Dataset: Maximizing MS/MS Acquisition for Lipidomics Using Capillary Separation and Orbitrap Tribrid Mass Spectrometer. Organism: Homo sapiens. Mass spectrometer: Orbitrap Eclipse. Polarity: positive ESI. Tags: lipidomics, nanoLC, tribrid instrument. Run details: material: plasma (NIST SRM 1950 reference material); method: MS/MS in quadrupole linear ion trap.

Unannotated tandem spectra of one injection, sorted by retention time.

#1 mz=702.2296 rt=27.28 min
72.9920: 3.7
86.0680: 4.9
149.0080: 8.2
167.1400: 3.3
184.0130: 100.0
185.0340: 10.5
221.0940: 17.7
222.9170: 7.4
225.1331: 71.6
226.0181: 4.9
226.9870: 10.0
239.0100: 24.1
243.0930: 7.3
280.9460: 6.3
284.9041: 3.3
295.1041: 8.6
299.0720: 63.4
313.0911: 4.2
354.9440: 7.1
355.2791: 7.1
358.8511: 5.0
368.9690: 7.2
373.0330: 5.2
561.4800: 5.5

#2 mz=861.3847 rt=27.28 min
86.0180: 10.4
124.9280: 5.0
184.0760: 100.0
185.0280: 15.4
286.2310: 8.3
504.3011: 4.3
603.5521: 5.5

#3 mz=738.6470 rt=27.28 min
86.0561: 5.1
146.9211: 8.1
184.0141: 100.0
185.0110: 22.5
186.1371: 8.9
279.2130: 3.8
313.2930: 4.7
535.4860: 3.8
599.5361: 11.0
681.5881: 17.0

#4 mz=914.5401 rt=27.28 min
86.1060: 28.2
125.0770: 3.8
162.9650: 4.2
184.0941: 100.0
241.9211: 16.9
260.0270: 7.2
286.0060: 17.0
469.2501: 4.4
506.3890: 31.7
528.4400: 36.0
580.3221: 3.6
687.5660: 4.7

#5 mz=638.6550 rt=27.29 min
102.0660: 100.0
121.1361: 4.1
184.0840: 9.0
310.1911: 3.6
526.0580: 3.2
540.9321: 4.6
581.3250: 3.7
582.3100: 15.2

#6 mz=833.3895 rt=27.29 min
146.9651: 41.4
184.1100: 41.8
185.0060: 5.9
629.6411: 3.3
630.6770: 23.7
651.6350: 11.5
652.5980: 100.0
775.5480: 4.1
776.5991: 38.5

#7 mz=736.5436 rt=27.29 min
74.0260: 18.9
146.9860: 7.2
184.0141: 100.0
185.0331: 20.5
185.9960: 24.2
262.2960: 4.7
263.2460: 3.1
495.3530: 3.6
496.2650: 6.8
552.3930: 6.9
608.4240: 4.4
613.4800: 6.8

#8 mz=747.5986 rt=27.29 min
86.0260: 4.0
184.0831: 100.0
185.1090: 27.0
186.0430: 11.2
286.2880: 6.7
606.5690: 7.6
747.6041: 6.0

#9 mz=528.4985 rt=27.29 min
71.0850: 9.1
85.0620: 5.0
86.1111: 100.0
93.0090: 4.9
124.9980: 14.7
162.9691: 21.5
180.9691: 7.4
184.0930: 20.1
469.3170: 79.8
510.4061: 3.8

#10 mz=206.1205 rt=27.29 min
56.9820: 41.9
82.8830: 28.1
84.0980: 13.8
86.0781: 25.0
87.0060: 16.8
98.8860: 14.2
111.0530: 15.1
118.9450: 14.7
120.0490: 36.0
120.9870: 20.1
121.9930: 15.6
123.1290: 16.0
123.9150: 19.1
125.0701: 19.8
132.8240: 27.0
135.1041: 15.9
136.0861: 17.9
145.0841: 14.1
146.1610: 13.1
148.1480: 18.4
148.9780: 84.5
149.8860: 100.0
157.9160: 12.6
164.0451: 22.5
165.1661: 28.4
177.9301: 22.7
188.1001: 37.0
190.8861: 15.0

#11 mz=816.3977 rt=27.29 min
86.1190: 6.6
184.0621: 100.0
185.0201: 44.2
186.0181: 44.2
187.0560: 9.7

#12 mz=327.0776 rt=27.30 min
56.9631: 11.2
70.9850: 3.4
73.0251: 7.0
83.0651: 5.0
84.9800: 5.4
91.0051: 9.7
95.0520: 5.4
99.0970: 30.4
111.1290: 5.8
122.9651: 4.3
142.9420: 3.7
153.0280: 10.9
154.0750: 13.3
171.0630: 4.5
181.1450: 3.6
203.2010: 3.3
221.0330: 86.4
224.8770: 18.9
225.1900: 19.6
227.0730: 8.8
233.0920: 6.0
234.0170: 19.4
239.0780: 100.0
242.9110: 3.8
251.0871: 7.0
252.1100: 10.1
275.3040: 3.2
310.1261: 4.5
